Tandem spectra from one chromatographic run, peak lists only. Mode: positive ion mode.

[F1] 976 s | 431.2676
mz  Abundance
226.9517  999
429.3098  478
362.9175  335
268.1175  298
364.6853  298
371.1602  285
243.8800  279
340.2102  279
373.2107  279
200.8664  273

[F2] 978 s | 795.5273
mz  Abundance
795.5357  999
226.9489  144
523.0688  105
305.1349  92
332.8167  90
548.3586  86
229.1371  84
710.7070  84
713.9368  84
291.9232  82

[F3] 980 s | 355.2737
mz  Abundance
353.2448  999
156.1859  495
353.0390  495
295.1938  445
313.1877  445
211.1850  435
187.9389  425
352.3363  406
233.0890  396
317.2835  396

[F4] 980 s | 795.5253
mz  Abundance
344.1353  999
658.7944  960
275.8777  940
553.9007  921
524.8324  901
621.6118  901
117.0883  881
699.4555  881
586.9018  862
405.2791  822

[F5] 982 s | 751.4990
mz  Abundance
748.4853  999
709.3851  663
749.4609  540
163.1418  475
342.1476  475
302.9171  442
226.9509  401
709.4865  393
748.5920  368
443.7727  344

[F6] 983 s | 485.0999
mz  Abundance
482.2975  999
411.9326  706
270.2725  639
58.9881  586
219.1488  586
426.2258  586
191.1775  560
332.0250  560
346.2423  560
133.0808  546

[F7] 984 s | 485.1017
mz  Abundance
482.2849  999
351.1600  982
351.2271  965
167.1061  948
349.1731  914
436.0079  914
94.9092  880
128.9687  880
226.0203  863
338.1428  863

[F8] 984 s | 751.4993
mz  Abundance
749.4930  999
564.4982  813
158.9665  786
149.0967  759
687.1442  639
226.9549  626
524.3987  599
730.4212  586
687.4051  573
298.9430  559

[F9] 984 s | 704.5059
mz  Abundance
563.5001  999
564.5064  381
702.5438  153
301.1461  151
498.8896  125
97.1012  123
226.9499  117
108.9762  106
149.1298  104
362.9253  100

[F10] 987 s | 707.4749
mz  Abundance
563.5001  999
564.5060  466
226.9504  226
705.5266  200
233.8826  168
670.8900  162
705.3897  156
197.0343  151
95.0838  148
111.1143  148

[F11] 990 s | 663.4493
mz  Abundance
523.4666  999
374.2966  188
524.4610  160
362.9244  114
526.7540  112
545.5616  110
436.1628  106
111.1166  104
335.0795  104
375.3014  100

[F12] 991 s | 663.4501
mz  Abundance
523.4723  999
524.4740  579
374.3052  315
299.2643  153
429.3594  142
137.1342  140
439.2146  127
256.9674  125
529.5941  121
217.1062  117

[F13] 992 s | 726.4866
mz  Abundance
374.3028  999
589.5154  221
663.4608  208
726.4951  181
375.3043  164
164.0040  124
722.4489  89
177.0980  87
453.1853  86
137.1296  84

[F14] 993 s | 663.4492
mz  Abundance
523.4686  999
374.3030  808
524.4730  289
376.3204  148
309.1779  135
532.9661  119
599.3932  117
661.9294  117
244.1039  115
661.4245  115

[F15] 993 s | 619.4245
mz  Abundance
599.4517  999
266.1528  862
266.9619  843
413.9112  843
317.2443  823
311.2427  804
538.4666  804
550.1078  804
232.9856  783
329.2208  764

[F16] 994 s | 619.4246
mz  Abundance
616.4725  999
531.5559  743
575.6815  685
320.7813  650
239.1566  639
560.3502  639
202.0925  604
565.9095  604
337.1515  581
521.8038  557

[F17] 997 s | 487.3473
mz  Abundance
470.2529  999
236.1036  932
391.1707  849
466.3763  733
418.0310  716
473.3570  683
206.1388  666
272.1115  649
415.1264  649
444.1038  649

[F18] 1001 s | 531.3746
mz  Abundance
486.0546  999
475.8667  969
528.6309  939
529.3704  939
179.1561  865
519.9944  820
133.0855  805
477.7747  775
399.2218  760
495.1184  760

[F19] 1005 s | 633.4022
mz  Abundance
430.9090  999
158.9610  874
498.9056  761
598.3939  647
612.1782  568
173.1338  522
429.2640  511
301.1424  477
631.4900  477
573.4150  431

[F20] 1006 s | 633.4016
mz  Abundance
158.9672  999
226.9528  785
566.8601  705
362.9315  562
295.1892  428
334.2733  392
364.9238  384
629.4696  384
500.9549  375
222.0544  366

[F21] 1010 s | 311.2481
mz  Abundance
309.1993  999
299.7415  383
127.1508  342
213.2169  335
309.2717  328
195.9849  315
124.0037  301
135.1044  301
292.9914  294
309.0967  281

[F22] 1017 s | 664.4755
mz  Abundance
523.4726  999
524.4722  159
299.2688  139
268.2669  137
111.1102  113
567.4169  107
226.9475  105
525.4763  103
629.5370  102
135.1117  92

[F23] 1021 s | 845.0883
mz  Abundance
226.9475  999
437.2234  678
322.9923  653
604.4235  640
430.9079  614
660.4715  589
286.9830  538
299.0330  538
694.9886  538
804.9888  538

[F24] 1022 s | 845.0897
mz  Abundance
362.9442  999
252.8794  760
226.9539  692
736.1729  636
158.9692  568
269.9590  568
470.7631  511
677.4849  511
776.4806  511
197.0876  500

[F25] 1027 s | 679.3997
mz  Abundance
677.4359  999
535.4713  748
226.9463  607
536.4802  451
676.4930  437
582.6315  429
229.1670  399
401.2216  377
444.8718  377
315.1028  363

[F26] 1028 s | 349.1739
mz  Abundance
246.7197  999
124.8364  808
305.2319  666
253.2083  587
322.1551  587
347.2559  571
199.1604  555
209.1590  555
335.2969  428

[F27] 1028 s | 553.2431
mz  Abundance
149.0235  999
551.4431  891
419.1840  864
550.5180  810
158.9618  796
427.3239  770
551.3356  729
285.1173  716
144.1057  621
191.1832  567

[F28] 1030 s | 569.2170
mz  Abundance
569.2249  999
158.9645  123
430.9111  109
536.3054  102
362.9212  101
363.9267  75
299.2967  74
301.2073  72
149.0646  69
277.1342  69

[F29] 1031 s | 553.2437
mz  Abundance
419.1758  999
205.1885  702
226.9489  643
551.4095  593
405.3708  564
352.7021  554
541.5745  544
551.0977  544
526.1960  524
229.1009  514

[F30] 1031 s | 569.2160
mz  Abundance
276.1188  999
535.8369  880
325.3067  830
226.9399  796
362.9170  796
552.5424  796
566.5800  796
548.2838  779
566.4590  779
385.9998  762

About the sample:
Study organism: Microbial and fungal isolates from lichen
MS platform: maXis
Sample: material: agar culture extract
Project: Lichen isolates
